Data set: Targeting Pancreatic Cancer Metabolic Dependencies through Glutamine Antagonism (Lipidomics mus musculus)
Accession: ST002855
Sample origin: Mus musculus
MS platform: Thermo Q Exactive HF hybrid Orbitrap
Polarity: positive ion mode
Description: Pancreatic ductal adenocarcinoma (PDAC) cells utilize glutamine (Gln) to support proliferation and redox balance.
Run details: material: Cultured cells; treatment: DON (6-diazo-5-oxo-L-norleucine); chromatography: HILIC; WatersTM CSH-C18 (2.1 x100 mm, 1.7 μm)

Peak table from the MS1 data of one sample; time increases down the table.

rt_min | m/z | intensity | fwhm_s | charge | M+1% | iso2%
0.19 | 446.296 | 1.4e4 | 14 | - | - | -
0.19 | 353.230 | 1.3e4 | 8 | - | - | -
0.19 | 362.180 | 1.2e4 | 7 | - | - | -
0.21 | 447.347 | 8.7e4 | 33 | 1 | 28 | -
0.21 | 405.300 | 5.1e4 | 24 | 1 | 32 | -
0.21 | 430.265 | 2.3e4 | 15 | - | - | -
0.21 | 1721.957 | 2.0e4 | 18 | - | - | -
0.21 | 418.280 | 1.5e4 | 8 | - | - | -
0.23 | 1521.970 | 2.6e4 | 16 | - | - | -
0.23 | 455.267 | 2.4e4 | 30 | - | - | -
0.23 | 498.291 | 2.2e4 | 24 | - | - | -
0.23 | 521.315 | 2.1e4 | 20 | - | - | -
0.23 | 562.540 | 1.5e4 | 18 | - | - | -
0.23 | 423.235 | 1.4e4 | 8 | - | - | -
0.25 | 492.280 | 2.7e4 | 14 | - | - | -
0.25 | 535.330 | 1.5e4 | 7 | - | - | -
0.25 | 663.454 | 1.4e4 | 9 | - | - | -
0.25 | 546.545 | 1.3e4 | 20 | - | - | -
0.27 | 384.223 | 6.1e4 | 60 | - | - | -
0.27 | 515.413 | 2.8e4 | 31 | - | - | -
0.27 | 493.266 | 2.4e4 | 15 | - | - | -
0.27 | 533.443 | 1.6e4 | 26 | - | - | -
0.30 | 428.249 | 2.1e4 | 49 | - | - | -
0.32 | 353.324 | 2.1e4 | 21 | - | - | -
0.32 | 437.194 | 1.4e4 | 28 | - | - | -
0.34 | 473.265 | 2.8e4 | 53 | - | - | -
0.34 | 450.061 | 2.6e4 | 36 | 3 | 80 | -
0.34 | 607.324 | 1.8e4 | 19 | - | - | -
0.34 | 403.273 | 1.6e4 | 15 | - | - | -
0.39 | 361.235 | 2.3e4 | 28 | - | - | -
0.39 | 540.316 | 1.5e4 | 25 | - | - | -
0.43 | 477.368 | 1.9e4 | 40 | - | - | -
0.43 | 593.308 | 1.6e4 | 29 | 1 | 47 | -
0.59 | 372.184 | 1.3e4 | 46 | - | - | -
0.63 | 355.149 | 1.6e4 | 42 | - | - | -
0.71 | 387.321 | 3.6e4 | 5 | - | - | -
0.71 | 419.275 | 3.3e4 | 30 | - | - | -
0.71 | 399.178 | 2.6e4 | 9 | - | - | -
0.74 | 399.251 | 4.5e4 | 5 | 1 | 21 | -
0.78 | 355.332 | 6.5e4 | 29 | 1 | 20 | -
